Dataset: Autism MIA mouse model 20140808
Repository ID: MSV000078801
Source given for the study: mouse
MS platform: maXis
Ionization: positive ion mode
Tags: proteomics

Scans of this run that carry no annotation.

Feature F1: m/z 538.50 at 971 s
217.79|0.25
254.17|0.26
338.41|0.28
408.83|0.26
419.56|0.28
446.82|0.27
489.16|0.31
498.49|1.00
498.60|0.28
498.99|0.58
507.50|0.40
510.53|0.39
518.31|0.27
520.01|0.31

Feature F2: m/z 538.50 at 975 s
266.71|0.25
416.03|0.27
446.87|0.28
452.81|0.28
464.86|0.34
480.48|0.44
480.79|0.25
498.49|1.00
499.42|0.26
504.78|0.26
507.50|0.44
510.50|0.27
517.03|0.28
518.88|0.34

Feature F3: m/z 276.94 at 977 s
134.94|0.70
139.99|0.28
180.95|0.72
189.13|0.30
194.91|0.38
198.94|0.44
198.96|0.44
201.92|0.32
216.95|0.45
234.95|1.00
248.97|0.28
252.96|0.60
253.18|0.37
271.83|0.32

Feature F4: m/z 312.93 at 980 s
107.07|0.28
191.01|0.30
203.21|0.32
258.90|0.50
261.92|0.31
276.91|0.83
277.91|0.38
294.92|1.00
295.92|0.91
296.92|0.58
297.58|0.30
300.90|0.29
303.18|0.32
312.93|0.66

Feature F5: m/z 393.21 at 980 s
189.92|0.31
259.24|0.31
318.87|0.40
336.93|0.31
337.39|0.31
345.42|0.35
359.36|0.40
360.86|0.37
371.37|0.30
372.83|0.32
372.91|0.49
374.03|0.33
377.91|0.47
393.21|1.00

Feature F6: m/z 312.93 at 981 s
57.46|0.38
258.89|0.45
260.91|0.42
261.42|0.38
261.59|0.37
268.89|0.33
271.92|0.33
276.91|0.73
278.90|0.33
284.46|0.32
291.40|0.32
294.92|1.00
301.93|0.35
312.93|0.83

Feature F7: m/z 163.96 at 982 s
106.96|0.29
115.97|0.25
116.47|0.25
124.01|0.25
124.98|1.00
132.48|0.26
133.98|0.73
134.98|0.45
137.06|0.25
139.98|0.31
142.99|0.43
143.48|0.28
146.96|0.44
163.96|0.41

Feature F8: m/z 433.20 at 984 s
327.12|0.18
336.89|0.19
342.83|0.22
355.06|0.22
360.20|0.21
365.93|0.21
378.84|0.17
379.20|0.24
383.85|0.18
385.09|0.18
396.87|0.19
401.86|0.19
414.84|0.21
433.21|1.00

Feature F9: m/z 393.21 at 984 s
235.40|0.20
290.07|0.20
318.89|0.23
322.93|0.24
331.85|0.19
336.89|0.20
354.89|0.26
357.89|0.20
371.87|0.26
372.90|0.24
377.90|0.65
391.20|0.20
393.21|1.00
393.29|0.34

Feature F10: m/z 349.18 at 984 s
113.05|0.36
207.02|0.26
245.88|0.34
263.45|0.26
282.91|0.37
297.37|0.29
327.43|0.37
329.99|0.29
330.38|0.29
331.24|0.40
337.88|0.58
339.40|0.36
348.85|0.27
349.18|1.00

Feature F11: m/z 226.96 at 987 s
156.97|0.85
166.92|0.52
166.96|1.00
178.55|0.37
179.00|0.44
184.43|0.40
184.97|0.73
186.96|0.48
192.45|0.48
192.94|0.40
200.95|0.38
202.98|0.50
205.95|0.37
214.94|0.39

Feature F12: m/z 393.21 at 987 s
105.36|0.11
135.16|0.11
305.16|0.13
307.89|0.11
308.91|0.13
314.85|0.11
336.87|0.12
343.88|0.12
350.36|0.12
354.90|0.17
355.89|0.11
377.90|0.16
378.11|0.12
393.21|1.00

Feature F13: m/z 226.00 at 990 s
95.08|0.23
138.96|0.22
166.96|0.84
174.99|0.60
175.99|0.23
184.47|0.22
184.97|1.00
194.45|0.25
198.14|0.24
208.96|0.29
209.65|0.39
214.47|0.30
215.46|0.28
225.92|0.24

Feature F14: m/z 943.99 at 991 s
267.91|0.37
505.98|0.27
682.68|0.27
682.76|0.32
859.09|0.26
864.03|0.12
880.02|0.13
884.68|0.14
890.62|0.20
895.22|0.16
906.12|0.29
930.33|0.14
943.99|1.00
944.14|0.27

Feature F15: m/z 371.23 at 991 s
60.60|0.32
133.09|0.65
177.11|0.58
259.91|0.40
266.17|0.32
287.71|0.32
335.87|0.34
336.89|0.39
346.87|0.53
354.89|1.00
356.56|0.33
357.87|0.37
359.87|0.35
371.24|0.35

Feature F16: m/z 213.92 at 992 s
61.35|0.28
116.96|0.48
120.94|0.29
124.97|0.64
125.48|0.31
125.99|0.30
133.98|1.00
136.95|0.30
152.95|0.51
173.96|0.46
183.06|0.27
191.94|0.37
198.13|0.28
202.33|0.27

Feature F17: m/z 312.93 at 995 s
247.97|0.44
260.93|0.44
270.41|0.44
271.43|0.40
272.90|0.36
276.90|0.54
276.94|0.36
278.90|0.52
286.90|0.36
294.92|1.00
298.91|0.36
299.91|0.48
301.39|0.37
312.93|0.95

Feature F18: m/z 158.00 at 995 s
53.78|0.21
76.88|0.20
97.96|0.19
106.99|0.34
107.01|0.19
115.97|0.44
124.97|0.53
125.01|0.19
126.97|0.20
133.98|1.00
134.48|0.24
137.96|0.19
142.99|0.44
144.98|0.21

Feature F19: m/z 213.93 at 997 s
63.83|0.27
97.96|0.33
98.46|0.27
112.15|0.31
116.96|0.29
124.97|0.29
125.47|0.28
125.97|0.43
133.98|0.35
142.99|1.00
145.95|0.28
163.96|0.42
175.94|0.27
191.94|0.36

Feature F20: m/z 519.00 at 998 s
395.22|0.21
421.84|0.21
434.79|0.21
472.79|0.21
489.98|0.20
495.82|0.19
498.49|0.50
498.53|0.22
498.61|0.22
498.99|0.37
501.00|0.20
507.50|1.00
510.01|0.28
515.83|0.18

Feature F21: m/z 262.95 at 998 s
143.50|0.63
154.43|0.71
164.95|0.51
182.94|0.50
198.93|0.57
202.96|0.63
223.11|0.55
226.04|0.56
228.92|0.52
232.60|0.62
240.45|0.55
244.93|1.00
247.91|0.53
258.93|0.58

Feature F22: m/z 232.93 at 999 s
127.48|0.36
133.98|0.47
160.91|0.33
175.01|0.39
188.97|0.32
198.93|0.70
208.93|0.57
210.46|0.35
212.44|0.41
214.92|0.67
216.94|1.00
224.42|0.31
230.93|0.49
232.93|0.31

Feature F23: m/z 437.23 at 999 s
179.09|0.34
300.89|0.30
308.25|0.27
346.91|0.29
347.85|0.27
350.86|0.38
360.86|0.30
369.88|0.32
375.38|0.27
376.86|0.33
385.20|0.28
414.00|0.29
428.22|0.32
437.24|1.00

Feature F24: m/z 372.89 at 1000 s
180.95|0.54
258.93|0.28
276.94|0.29
282.40|0.33
290.43|0.31
311.98|0.29
324.87|0.33
329.88|0.37
336.86|0.47
336.93|0.37
337.89|0.46
354.89|1.00
364.39|0.31
372.89|0.90

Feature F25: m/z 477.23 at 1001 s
200.85|0.34
251.17|0.34
265.91|0.36
320.88|0.33
327.16|0.35
361.94|0.47
380.87|0.34
382.21|0.43
410.86|0.37
413.79|0.55
442.87|0.39
448.30|0.33
451.82|0.34
477.23|1.00

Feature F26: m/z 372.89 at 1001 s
233.86|0.23
256.89|0.24
276.92|0.22
290.94|0.22
294.92|0.19
327.56|0.21
336.87|0.32
337.88|0.20
339.87|0.24
340.87|0.20
342.54|0.23
354.88|1.00
371.22|0.27
372.90|0.44

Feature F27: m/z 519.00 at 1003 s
51.46|0.23
223.95|0.23
238.96|0.24
374.20|0.29
404.50|0.30
410.75|0.24
442.48|0.27
451.51|0.29
465.83|0.26
478.97|0.24
480.50|0.27
488.80|0.29
498.50|1.00
507.49|0.82

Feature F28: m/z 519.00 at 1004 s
132.00|0.25
295.34|0.23
329.85|0.22
405.87|0.23
493.98|0.25
498.50|1.00
498.99|0.25
499.48|0.22
502.80|0.23
503.55|0.25
507.50|0.52
510.00|0.41
516.48|0.23
519.01|0.27

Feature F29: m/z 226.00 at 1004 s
134.94|0.30
156.98|0.38
166.96|0.55
184.02|0.34
184.97|1.00
185.00|0.32
185.94|0.34
189.13|0.35
191.94|0.30
198.14|0.43
200.94|0.30
210.96|0.39
211.96|0.31
221.46|0.31

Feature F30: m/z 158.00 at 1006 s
97.96|0.19
99.96|0.15
106.96|0.24
106.99|0.26
108.96|0.15
115.97|0.43
124.98|1.00
133.98|1.00
134.94|0.19
134.98|0.20
139.09|0.15
139.57|0.20
142.98|0.44
145.98|0.16

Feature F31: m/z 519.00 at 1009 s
321.46|0.24
389.38|0.22
417.82|0.19
421.83|0.22
442.65|0.27
448.17|0.26
450.05|0.21
480.53|0.19
489.51|0.25
498.49|0.42
498.99|0.25
507.50|1.00
510.52|0.24
516.51|0.22

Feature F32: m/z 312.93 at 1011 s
145.52|0.25
170.35|0.24
201.97|0.26
238.90|0.25
244.41|0.25
258.90|0.27
260.89|0.41
270.42|0.28
271.39|0.27
271.91|0.26
276.90|0.93
292.94|0.28
294.92|1.00
312.92|0.45

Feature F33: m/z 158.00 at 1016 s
59.69|0.18
97.96|0.16
106.96|0.19
106.99|0.53
115.97|0.18
116.97|0.27
124.97|0.40
125.00|0.16
133.07|0.18
133.98|1.00
134.50|0.16
135.97|0.16
142.99|0.53
147.48|0.17

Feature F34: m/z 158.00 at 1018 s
106.96|0.34
106.99|0.74
110.00|0.21
115.97|0.84
116.96|0.22
117.97|0.25
131.01|0.21
133.98|0.91
134.98|0.23
135.97|0.23
142.99|1.00
143.50|0.28
143.65|0.22
144.98|0.21

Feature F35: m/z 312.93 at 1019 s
220.14|0.26
235.68|0.22
250.91|0.22
258.90|0.66
258.95|0.22
259.14|0.25
266.89|0.22
276.90|0.29
290.90|0.26
294.92|0.94
295.98|0.25
296.90|0.22
296.93|0.24
312.92|1.00

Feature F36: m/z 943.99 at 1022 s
377.97|0.08
764.20|0.25
828.13|0.21
828.70|0.18
838.58|0.22
927.16|0.12
929.39|0.12
930.90|0.20
940.73|0.20
943.99|1.00
944.12|0.15

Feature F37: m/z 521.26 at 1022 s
381.03|0.17
416.39|0.21
423.81|0.18
466.38|0.19
466.78|0.17
493.79|0.21
498.50|0.29
498.99|0.32
499.49|0.23
501.79|0.25
507.50|0.75
508.00|0.27
516.49|0.20
521.26|1.00

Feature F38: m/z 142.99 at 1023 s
103.96|0.49
106.96|0.22
115.97|0.55
116.99|0.17
121.70|0.25
121.96|0.18
122.97|0.20
124.97|1.00
131.97|0.21
133.98|0.51
138.95|0.19
140.04|0.21
140.96|0.18
142.98|0.98

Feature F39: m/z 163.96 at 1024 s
88.95|0.40
97.96|0.38
106.03|0.38
106.96|0.33
107.47|0.33
116.97|0.42
124.97|0.78
133.98|1.00
134.94|0.79
134.98|0.64
135.02|0.37
142.98|0.69
143.99|0.38
148.55|0.38

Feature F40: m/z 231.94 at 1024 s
105.94|0.59
134.95|0.60
152.96|0.75
173.96|0.70
178.93|1.00
186.63|0.60
186.94|0.83
192.94|0.66
193.94|0.62
195.91|0.60
201.46|0.64
203.94|0.70
208.99|0.67
216.48|0.58

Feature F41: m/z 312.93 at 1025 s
99.84|0.16
221.94|0.17
224.73|0.17
228.40|0.20
258.89|0.27
276.91|0.38
277.90|0.20
288.58|0.18
291.38|0.17
294.92|1.00
295.92|0.26
297.91|0.22
312.93|0.60
313.09|0.17

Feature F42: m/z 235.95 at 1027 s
57.87|0.46
77.19|0.48
126.47|0.57
132.90|0.46
145.96|0.52
147.94|0.54
155.11|0.61
177.12|0.47
191.93|0.52
204.41|0.50
214.93|0.47
215.44|0.47
216.94|1.00
235.94|0.58

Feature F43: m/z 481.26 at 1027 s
124.99|0.24
330.46|0.26
351.88|0.19
389.35|0.26
397.30|0.25
398.17|0.28
412.15|0.25
422.82|0.27
424.86|0.20
425.89|0.23
434.84|0.26
437.14|0.24
463.88|0.31
481.25|1.00

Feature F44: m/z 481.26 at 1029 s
97.10|0.11
120.08|0.14
273.98|0.14
355.49|0.19
399.68|0.13
401.35|0.13
421.83|0.12
441.81|0.13
449.84|0.12
450.14|0.14
458.35|0.13
474.37|0.14
478.24|0.12
481.26|1.00

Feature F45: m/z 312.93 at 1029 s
223.11|0.20
239.90|0.17
251.01|0.18
258.90|0.31
267.91|0.20
269.09|0.19
270.93|0.18
276.91|0.36
277.90|0.20
290.91|0.21
291.92|0.21
292.89|0.18
294.92|1.00
312.93|0.44

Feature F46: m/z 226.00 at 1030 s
116.93|0.24
120.96|0.27
156.97|0.38
157.05|0.29
166.96|0.57
169.51|0.24
174.99|0.33
182.93|0.26
184.97|1.00
189.14|0.34
196.95|0.25
200.95|0.26
202.98|0.40
205.45|0.28

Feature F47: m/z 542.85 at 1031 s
226.83|0.21
398.92|0.21
428.84|0.24
430.85|0.26
446.87|0.25
475.82|0.22
480.48|0.20
497.22|0.23
498.49|1.00
498.66|0.21
503.30|0.20
507.49|0.49
508.00|0.20
519.52|0.22

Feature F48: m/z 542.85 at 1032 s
267.05|0.21
314.85|0.21
392.08|0.21
443.11|0.20
446.87|0.39
480.36|0.18
480.49|0.36
498.48|0.34
498.99|0.34
499.51|0.32
506.76|0.17
507.50|1.00
508.01|0.32
516.98|0.17

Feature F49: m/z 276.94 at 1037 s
152.96|0.54
180.95|0.68
198.93|0.86
198.96|0.99
211.75|0.54
216.94|1.00
234.95|0.88
235.95|0.71
236.94|0.71
251.93|0.57
253.98|0.52
255.43|0.54
255.96|0.64
269.92|0.58

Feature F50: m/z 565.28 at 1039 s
239.16|0.22
312.45|0.18
428.35|0.23
446.79|0.22
448.73|0.22
471.15|0.25
492.28|0.21
494.21|0.20
522.80|0.28
528.36|0.25
533.24|0.21
536.77|0.20
559.30|0.26
565.28|1.00

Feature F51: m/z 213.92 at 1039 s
99.96|0.26
116.96|0.24
133.98|1.00
134.48|0.24
134.94|0.25
142.99|0.24
143.98|0.41
162.99|0.33
168.95|0.29
170.96|0.37
176.52|0.25
190.91|0.23
209.96|0.28
210.45|0.25

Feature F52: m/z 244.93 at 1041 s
138.67|0.59
154.95|0.50
157.50|0.53
174.94|0.55
183.11|0.46
203.93|0.47
204.95|0.49
210.15|0.60
218.93|0.47
220.45|0.48
221.95|0.58
222.94|0.64
230.93|1.00
239.93|0.47

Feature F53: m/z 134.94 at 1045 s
98.96|0.23
106.96|0.23
107.46|0.19
107.96|0.18
115.97|0.20
116.93|0.15
116.97|0.25
117.93|0.16
118.94|0.09
124.98|1.00
125.48|0.09
131.62|0.22
134.94|0.15
135.00|0.31

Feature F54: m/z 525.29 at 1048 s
283.86|0.04
300.44|0.04
353.45|0.04
403.89|0.05
416.16|0.04
433.95|0.04
438.83|0.04
453.43|0.04
466.81|0.04
468.12|0.05
507.51|0.04
507.99|0.07
525.29|1.00
525.40|0.05

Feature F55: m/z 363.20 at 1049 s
85.52|0.14
152.96|0.12
155.61|0.10
203.91|0.14
233.12|0.11
256.40|0.11
261.18|0.11
270.92|0.12
298.69|0.12
310.92|0.11
318.28|0.11
332.39|0.13
343.03|0.12
363.20|1.00

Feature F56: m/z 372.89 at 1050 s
188.10|0.34
196.61|0.29
217.03|0.30
263.04|0.36
308.51|0.32
318.88|0.56
337.88|0.29
345.88|0.33
352.87|0.30
354.05|0.30
354.88|1.00
363.47|0.41
364.55|0.33
372.91|0.59

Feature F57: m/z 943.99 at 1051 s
73.68|0.10
206.49|0.15
704.94|0.33
705.75|0.16
714.07|0.23
752.83|0.11
846.59|0.13
864.66|0.09
872.60|0.08
877.77|0.12
943.83|0.12
943.97|1.00
944.01|0.50
944.12|0.14

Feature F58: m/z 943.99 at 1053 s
165.70|0.07
461.83|0.27
749.46|0.18
768.33|0.38
819.57|0.33
834.64|0.25
847.62|0.35
857.63|0.24
892.01|0.11
893.52|0.13
895.73|0.17
942.29|0.11
943.99|1.00
944.11|0.32

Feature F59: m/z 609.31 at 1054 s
351.39|0.39
382.87|0.46
459.33|0.49
475.84|0.48
516.37|0.37
520.74|0.42
531.61|0.43
534.77|0.41
552.39|0.46
562.28|0.48
571.10|0.36
590.81|0.39
609.31|1.00
609.43|0.44

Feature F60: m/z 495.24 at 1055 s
275.86|0.52
349.55|0.62
360.86|0.57
369.86|0.59
389.86|0.47
399.93|0.63
410.83|0.76
418.50|0.52
448.82|1.00
449.20|0.51
472.19|0.51
485.88|0.73
486.88|0.50
495.23|0.99

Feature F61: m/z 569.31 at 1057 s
179.71|0.28
268.27|0.23
366.90|0.23
411.83|0.24
429.34|0.23
466.80|0.29
494.83|0.24
495.82|0.24
499.82|0.23
505.80|0.29
510.73|0.25
534.78|0.33
537.49|0.28
569.32|1.00

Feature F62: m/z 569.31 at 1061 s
199.05|0.06
245.14|0.06
306.62|0.07
320.64|0.06
429.84|0.08
438.99|0.07
451.48|0.06
460.33|0.06
499.12|0.06
502.79|0.06
507.94|0.06
518.14|0.08
549.78|0.06
569.31|1.00

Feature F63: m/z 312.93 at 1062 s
62.19|0.29
258.90|0.49
260.92|0.22
261.89|0.22
270.42|0.29
270.92|0.22
276.91|0.61
283.93|0.23
289.40|0.22
294.92|1.00
297.40|0.25
297.91|0.22
312.93|0.68
313.14|0.22

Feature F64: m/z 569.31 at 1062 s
299.13|0.06
408.36|0.06
408.84|0.07
482.80|0.06
483.83|0.06
501.77|0.07
532.77|0.06
536.50|0.07
538.00|0.06
538.99|0.07
547.49|0.07
553.95|0.07
567.37|0.11
569.31|1.00

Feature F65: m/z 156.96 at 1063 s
47.15|0.15
106.96|0.49
106.99|0.23
115.97|0.32
116.98|0.30
124.97|0.40
125.99|0.18
128.00|0.17
133.07|0.17
133.98|1.00
136.97|0.19
142.99|0.20
145.49|0.19
145.98|0.18

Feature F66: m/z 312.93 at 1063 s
204.47|0.24
224.46|0.24
241.92|0.25
258.90|0.42
265.45|0.29
276.91|0.74
282.92|0.21
283.92|0.27
290.90|0.21
292.92|0.26
294.92|0.94
299.91|0.42
311.21|0.22
312.93|1.00

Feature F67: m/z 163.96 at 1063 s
57.94|0.24
106.96|0.50
115.97|0.26
116.47|0.21
116.96|0.21
124.97|0.25
131.55|0.21
133.98|1.00
134.98|0.24
140.06|0.25
142.99|0.22
143.98|0.26
149.07|0.26
156.06|0.23

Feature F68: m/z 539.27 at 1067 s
163.12|0.37
175.99|0.35
433.31|0.50
437.00|0.45
447.48|0.42
464.89|0.39
465.00|0.36
472.80|0.35
480.31|0.35
480.48|0.41
498.49|1.00
499.49|0.45
507.50|0.62
539.27|0.98

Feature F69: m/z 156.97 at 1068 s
106.96|0.19
106.99|0.37
113.96|0.18
114.53|0.18
115.96|0.23
116.97|0.30
124.98|0.34
129.08|0.18
133.98|1.00
134.48|0.18
134.98|0.46
142.99|0.29
143.53|0.18
152.95|0.18

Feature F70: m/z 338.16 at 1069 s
116.96|0.24
132.81|0.31
203.92|0.27
216.92|0.25
258.45|0.30
294.93|0.25
295.25|0.26
299.89|0.25
311.31|0.33
312.97|0.24
313.92|0.31
319.38|0.24
325.54|0.26
338.16|1.00

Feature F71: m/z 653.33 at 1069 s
135.01|0.12
272.67|0.11
436.85|0.17
466.82|0.17
478.03|0.13
548.76|0.19
558.38|0.12
568.77|0.12
572.78|0.16
595.22|0.12
635.19|0.13
639.15|0.13
653.18|0.13
653.34|1.00

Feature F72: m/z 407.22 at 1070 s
223.87|0.25
232.94|0.29
291.87|0.24
315.55|0.25
328.87|0.25
336.88|0.22
337.89|0.23
339.88|0.23
348.15|0.26
358.82|0.22
359.89|0.28
370.85|0.24
387.86|0.23
407.23|1.00

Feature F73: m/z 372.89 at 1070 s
162.93|0.28
290.90|0.42
299.90|0.36
301.01|0.31
313.20|0.31
318.87|0.49
320.90|0.31
335.88|0.30
336.95|0.30
342.89|0.33
348.88|0.29
354.89|1.00
359.85|0.29
369.90|0.38

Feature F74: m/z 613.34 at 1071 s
393.82|0.33
428.83|0.32
431.14|0.33
438.51|0.40
445.52|0.30
499.26|0.35
503.47|0.38
504.78|0.37
507.84|0.36
509.30|0.34
517.80|0.43
611.28|0.32
613.34|0.68
613.34|1.00

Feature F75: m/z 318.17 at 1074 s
162.94|0.15
170.65|0.18
180.39|0.16
232.94|0.14
233.44|0.16
241.94|0.18
242.90|0.15
290.43|0.19
298.60|0.19
299.11|0.16
307.90|0.17
316.13|0.18
318.17|1.00
318.26|0.16

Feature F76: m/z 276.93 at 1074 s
108.51|0.23
149.02|0.30
180.95|0.29
183.47|0.25
188.43|0.32
205.09|0.23
216.94|0.36
220.94|0.27
222.93|0.24
234.95|1.00
236.95|0.24
243.92|0.24
258.96|0.27
262.93|0.26

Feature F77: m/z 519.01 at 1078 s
339.49|0.48
340.90|0.39
354.87|0.51
419.18|0.47
428.49|0.41
436.78|0.41
448.87|0.43
480.49|0.45
498.49|1.00
507.51|0.87
508.00|0.65
510.51|0.45
519.00|0.80
519.34|0.37

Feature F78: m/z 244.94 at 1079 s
83.56|0.32
89.66|0.36
101.95|0.33
125.00|0.49
152.95|0.42
161.95|0.39
169.11|0.32
189.63|0.33
200.64|0.33
202.94|0.39
206.03|0.33
207.61|0.42
221.92|0.35
230.92|1.00

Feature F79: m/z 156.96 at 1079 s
97.95|0.30
115.97|0.14
116.93|0.22
116.98|0.19
120.93|0.16
124.97|0.46
125.98|0.13
126.47|0.22
133.98|1.00
134.00|0.15
135.48|0.15
142.50|0.14
142.98|0.42
156.96|0.19

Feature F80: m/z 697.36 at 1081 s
304.94|0.17
408.10|0.13
525.84|0.15
555.78|0.14
598.23|0.20
602.95|0.14
605.73|0.14
609.86|0.16
610.77|0.15
613.78|0.16
628.81|0.17
695.36|0.14
697.36|1.00
697.48|0.18

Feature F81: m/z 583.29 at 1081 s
265.17|0.27
298.89|0.25
378.80|0.23
438.23|0.22
447.35|0.24
489.31|0.21
500.80|0.25
520.81|0.24
526.77|0.43
530.80|0.32
531.78|0.29
539.73|0.26
554.79|0.27
583.29|1.00

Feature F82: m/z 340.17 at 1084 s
124.08|0.17
187.18|0.14
199.42|0.15
279.85|0.14
281.91|0.18
290.89|0.15
292.93|0.16
294.88|0.16
299.89|0.14
322.38|0.14
328.89|0.15
329.87|0.17
331.98|0.17
340.18|1.00

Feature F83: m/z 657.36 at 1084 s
335.57|0.23
372.35|0.18
437.85|0.32
476.78|0.24
520.77|0.21
556.41|0.20
561.29|0.27
568.77|0.24
583.60|0.30
605.78|0.18
618.79|0.26
627.33|0.19
657.36|1.00
657.47|0.34

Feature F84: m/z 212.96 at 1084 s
115.98|0.25
124.97|0.37
125.07|0.28
125.97|0.22
133.98|1.00
142.98|0.61
154.96|0.21
172.97|0.42
173.92|0.21
173.97|0.40
185.93|0.21
195.07|0.22
207.15|0.27
213.02|0.31

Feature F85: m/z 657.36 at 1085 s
395.86|0.20
410.23|0.15
505.24|0.19
540.41|0.18
570.71|0.16
590.78|0.18
599.71|0.20
644.46|0.18
650.89|0.18
654.39|0.15
655.02|0.18
655.33|0.18
657.28|0.13
657.37|1.00

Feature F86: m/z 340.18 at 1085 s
224.09|0.44
239.87|0.36
245.41|0.39
246.90|0.37
263.89|0.38
269.92|0.44
273.86|0.37
290.89|0.36
292.90|0.48
302.52|0.48
312.93|0.39
318.87|0.36
329.90|0.39
340.18|1.00

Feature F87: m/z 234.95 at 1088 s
61.70|0.29
116.94|0.29
155.92|0.31
162.92|0.30
183.95|0.32
185.95|0.28
193.95|0.30
196.51|0.31
198.93|0.47
200.93|0.32
209.95|0.28
214.92|0.58
216.94|0.77
234.95|1.00

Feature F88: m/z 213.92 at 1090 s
106.96|0.77
115.97|0.50
133.98|1.00
142.99|0.75
143.49|0.43
154.96|0.45
163.97|0.48
172.97|0.81
175.03|0.44
181.97|0.70
202.09|0.44
202.94|0.44
204.55|0.44
212.01|0.44

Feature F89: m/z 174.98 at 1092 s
115.97|0.42
116.61|0.26
124.98|0.44
125.98|0.41
133.98|0.84
134.02|0.25
134.48|0.29
134.94|0.35
142.99|0.46
154.97|0.28
156.96|0.47
158.00|0.53
163.96|0.27
174.97|1.00

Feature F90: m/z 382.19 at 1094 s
64.57|0.34
101.42|0.32
169.06|0.26
267.11|0.29
294.92|0.24
320.88|0.24
329.89|0.25
340.55|0.27
340.97|0.26
355.57|0.27
373.45|0.29
374.87|0.31
382.19|1.00
382.28|0.28

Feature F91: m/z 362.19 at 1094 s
155.10|0.25
267.91|0.30
273.60|0.30
295.69|0.26
300.89|0.26
300.97|0.23
306.90|0.26
323.89|0.24
329.89|0.28
335.37|0.23
360.15|0.32
360.18|0.27
362.19|1.00
362.24|0.23
